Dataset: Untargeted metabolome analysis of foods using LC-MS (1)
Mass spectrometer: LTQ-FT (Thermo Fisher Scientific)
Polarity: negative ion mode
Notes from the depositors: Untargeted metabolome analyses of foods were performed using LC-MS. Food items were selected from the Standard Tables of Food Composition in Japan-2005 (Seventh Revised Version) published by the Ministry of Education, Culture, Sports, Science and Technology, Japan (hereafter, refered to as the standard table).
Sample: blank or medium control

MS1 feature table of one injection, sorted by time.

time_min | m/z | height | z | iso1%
95.37 | 297.151 | 2.2e3 | - | -
95.42 | 339.234 | 5.0e3 | - | -
95.54 | 784.437 | 7.8e3 | 1 | 41
95.54 | 854.474 | 4.0e3 | 1 | 40
95.54 | 804.493 | 3.0e3 | 1 | 39
95.54 | 794.465 | 2.5e3 | - | -
95.54 | 550.135 | 2.3e3 | - | -
95.54 | 830.404 | 2.3e3 | 1 | 34
95.97 | 357.244 | 4.3e3 | - | -
95.97 | 343.265 | 3.5e3 | 1 | 21
96.14 | 339.234 | 5.6e3 | - | -
96.47 | 271.226 | 3.0e4 | - | -
96.47 | 339.234 | 6.6e3 | - | -
96.59 | 690.491 | 2.4e3 | - | -
96.59 | 613.773 | 2.3e3 | - | -
96.64 | 611.464 | 3.4e3 | - | -
96.75 | 633.505 | 2.3e3 | - | -
96.81 | 339.197 | 3.0e3 | - | -
96.81 | 467.228 | 2.7e3 | - | -
96.86 | 647.484 | 3.8e3 | 1 | 29
96.92 | 271.226 | 4.2e4 | 1 | 14
96.97 | 679.491 | 2.5e3 | 1 | 38
97.09 | 690.496 | 2.2e3 | - | -
97.31 | 339.234 | 5.4e3 | - | -
97.42 | 339.197 | 3.3e3 | - | -
97.47 | 357.244 | 4.4e3 | - | -
97.70 | 339.234 | 4.6e3 | - | -
97.82 | 357.244 | 3.5e3 | - | -
97.87 | 339.197 | 2.8e3 | - | -
97.98 | 339.234 | 4.1e3 | - | -
97.98 | 690.510 | 2.3e3 | - | -
97.98 | 613.790 | 2.2e3 | - | -
98.09 | 407.262 | 1.0e4 | - | -
98.21 | 297.242 | 4.9e3 | - | -
98.26 | 267.231 | 3.2e3 | 1 | 16
98.32 | 285.242 | 5.3e3 | - | -
98.32 | 339.234 | 4.0e3 | 1 | 24
98.38 | 265.146 | 4.1e3 | - | -
98.54 | 339.197 | 3.4e3 | - | -
98.54 | 613.813 | 2.3e3 | - | -
98.54 | 690.538 | 2.2e3 | - | -
98.71 | 690.557 | 2.3e3 | - | -
98.71 | 613.834 | 2.3e3 | - | -
98.77 | 297.151 | 5.2e3 | - | -
99.05 | 613.794 | 2.2e3 | - | -
99.27 | 265.146 | 1.0e4 | 1 | 11
99.27 | 339.198 | 3.7e3 | - | -
99.50 | 690.524 | 2.2e3 | - | -
99.73 | 443.238 | 3.0e3 | - | -
99.89 | 339.197 | 4.1e3 | - | -
99.89 | 613.820 | 3.1e3 | - | -
99.89 | 789.187 | 2.2e3 | - | -
99.94 | 784.437 | 2.9e4 | 1 | 46
99.94 | 1078.746 | 2.7e4 | 1 | 71
99.94 | 804.493 | 2.2e4 | 1 | 42
99.94 | 794.465 | 2.2e4 | 1 | 40
99.94 | 1088.774 | 2.0e4 | 1 | 70
99.94 | 854.474 | 1.7e4 | 1 | 47
99.94 | 620.173 | 5.6e3 | - | -
99.94 | 570.192 | 5.3e3 | 1 | 18
99.94 | 524.188 | 5.3e3 | - | -
99.94 | 790.479 | 4.3e3 | 1 | 39
99.94 | 1092.724 | 4.0e3 | - | -
99.94 | 844.446 | 4.0e3 | - | -
99.94 | 780.450 | 3.7e3 | 1 | 46
99.94 | 788.430 | 3.3e3 | - | -
99.94 | 602.163 | 3.3e3 | - | -
99.94 | 836.464 | 3.0e3 | 1 | 40
99.94 | 816.425 | 2.9e3 | 1 | 32
99.94 | 789.205 | 2.8e3 | - | -
99.94 | 826.433 | 2.6e3 | - | -
99.94 | 550.135 | 2.5e3 | - | -
99.94 | 552.132 | 2.4e3 | - | -
99.94 | 532.125 | 2.2e3 | - | -
99.99 | 552.427 | 2.2e3 | - | -
100.19 | 339.234 | 7.3e3 | 1 | 22
100.19 | 357.244 | 5.3e3 | - | -
100.19 | 439.215 | 2.6e3 | - | -
100.23 | 429.241 | 1.5e4 | - | -
100.23 | 394.589 | 2.4e3 | - | -
100.28 | 552.439 | 3.5e3 | - | -
100.33 | 297.151 | 6.5e3 | - | -
100.33 | 454.270 | 6.3e3 | 1 | 10
100.33 | 799.522 | 3.2e3 | - | -
100.33 | 1033.823 | 2.2e3 | - | -
100.37 | 311.167 | 2.2e4 | 1 | 19
100.37 | 445.217 | 6.1e3 | - | -
100.37 | 457.199 | 5.7e3 | - | -
100.37 | 531.243 | 2.5e3 | - | -
100.42 | 429.241 | 2.0e4 | - | -
100.42 | 325.182 | 1.5e4 | - | -
100.42 | 394.601 | 2.6e3 | - | -
100.42 | 255.195 | 2.4e3 | - | -
100.42 | 446.238 | 2.3e3 | - | -
100.46 | 613.819 | 5.2e3 | - | -
100.46 | 489.188 | 3.1e3 | - | -
100.46 | 435.238 | 2.9e3 | - | -
100.51 | 475.209 | 7.6e3 | - | -
100.51 | 690.530 | 4.2e3 | - | -
100.51 | 613.807 | 4.1e3 | - | -
100.51 | 389.234 | 3.2e3 | - | -
100.51 | 459.196 | 2.7e3 | - | -
100.55 | 407.280 | 8.5e3 | - | -
100.55 | 413.228 | 4.6e3 | 1 | 23
100.55 | 421.259 | 4.4e3 | 1 | 25
100.55 | 789.187 | 3.8e3 | - | -
100.55 | 403.249 | 3.3e3 | 1 | 32
100.55 | 424.960 | 3.2e3 | - | -
100.55 | 463.227 | 3.1e3 | - | -
100.55 | 394.605 | 2.9e3 | - | -
100.55 | 460.370 | 2.7e3 | - | -
100.60 | 443.220 | 2.0e4 | 1 | 17
100.60 | 285.242 | 1.2e4 | - | -
100.60 | 339.234 | 8.1e3 | - | -
100.60 | 461.230 | 7.9e3 | - | -
100.60 | 357.244 | 5.7e3 | 1 | 25
100.60 | 647.520 | 2.9e3 | 1 | 26
100.60 | 693.507 | 2.9e3 | 1 | 44
100.60 | 475.228 | 2.2e3 | - | -
100.64 | 411.231 | 1.3e4 | - | -
100.64 | 431.238 | 6.4e3 | 1 | 30
100.64 | 425.210 | 4.2e3 | 1 | 21
100.64 | 477.206 | 2.8e3 | - | -
100.64 | 371.223 | 2.6e3 | - | -
100.69 | 690.554 | 6.0e3 | - | -
100.69 | 613.829 | 5.6e3 | - | -
100.69 | 521.214 | 3.8e3 | - | -
100.69 | 789.200 | 3.7e3 | - | -
100.69 | 552.448 | 3.7e3 | - | -
100.69 | 424.964 | 3.0e3 | - | -
100.69 | 1381.052 | 2.7e3 | - | -
100.69 | 460.376 | 2.6e3 | - | -
100.69 | 502.226 | 2.4e3 | - | -
100.69 | 920.727 | 2.3e3 | - | -
100.69 | 331.247 | 2.3e3 | - | -
100.73 | 467.228 | 9.4e3 | - | -
100.73 | 430.244 | 3.8e3 | - | -
100.78 | 530.961 | 4.2e4 | 1 | 10
100.78 | 594.956 | 4.1e4 | 1 | 10
100.82 | 311.167 | 2.4e4 | - | -
100.82 | 444.241 | 6.3e3 | - | -
100.82 | 613.812 | 4.5e3 | - | -
100.82 | 446.239 | 2.9e3 | - | -
100.82 | 444.223 | 2.7e3 | - | -
100.82 | 375.255 | 2.2e3 | - | -
100.87 | 339.198 | 7.6e3 | - | -
100.91 | 690.508 | 4.6e3 | - | -
100.91 | 613.788 | 4.3e3 | - | -
100.96 | 339.234 | 7.3e3 | - | -
100.96 | 353.213 | 4.1e3 | 1 | 20
101.00 | 690.499 | 5.7e3 | - | -
101.05 | 690.529 | 2.6e3 | - | -
101.09 | 339.198 | 8.4e3 | - | -
101.09 | 444.241 | 7.2e3 | - | -
101.09 | 485.248 | 3.1e3 | - | -
101.09 | 473.248 | 2.9e3 | - | -
101.14 | 613.797 | 5.4e3 | - | -
101.14 | 552.419 | 3.9e3 | - | -
101.14 | 424.940 | 2.9e3 | - | -
101.14 | 1104.799 | 2.2e3 | - | -
101.18 | 297.242 | 3.6e4 | 1 | 16
101.18 | 446.238 | 3.2e3 | - | -
101.18 | 394.590 | 2.8e3 | - | -
101.18 | 1380.984 | 2.8e3 | - | -
101.23 | 690.539 | 5.1e3 | - | -
101.23 | 613.821 | 4.8e3 | - | -
101.36 | 444.241 | 6.4e3 | - | -
101.41 | 690.496 | 4.6e3 | - | -
101.50 | 430.244 | 3.0e3 | - | -
101.54 | 454.270 | 9.9e3 | - | -
101.59 | 690.518 | 5.6e3 | - | -
101.59 | 709.529 | 4.1e3 | - | -
101.59 | 412.234 | 2.8e3 | - | -
101.63 | 253.252 | 4.0e4 | 1 | 15
101.63 | 313.236 | 3.0e3 | - | -
101.63 | 920.676 | 2.4e3 | - | -
101.68 | 613.787 | 4.6e3 | - | -
101.68 | 357.244 | 4.3e3 | - | -
101.68 | 552.410 | 3.0e3 | - | -
101.68 | 394.582 | 2.6e3 | - | -
101.68 | 424.934 | 2.3e3 | - | -
101.72 | 789.159 | 4.1e3 | - | -
101.72 | 1380.965 | 2.8e3 | - | -
101.77 | 691.509 | 1.1e4 | 1 | 35
101.77 | 723.499 | 5.0e3 | - | -
101.77 | 789.174 | 3.8e3 | - | -
101.77 | 783.482 | 2.9e3 | 1 | 34
101.77 | 424.944 | 2.8e3 | - | -
101.77 | 394.590 | 2.6e3 | - | -
101.77 | 1348.901 | 2.3e3 | - | -
101.81 | 315.252 | 1.0e5 | 1 | 15
101.81 | 723.517 | 5.0e4 | 1 | 38
101.81 | 253.252 | 4.8e4 | 1 | 12
101.81 | 677.531 | 1.7e4 | 1 | 33
101.81 | 325.182 | 1.7e4 | - | -
101.81 | 709.520 | 5.5e3 | 1 | 44
101.81 | 631.508 | 4.7e3 | 1 | 51
101.81 | 705.489 | 4.0e3 | - | -
101.81 | 659.521 | 3.9e3 | 1 | 33
101.81 | 383.239 | 2.7e3 | - | -
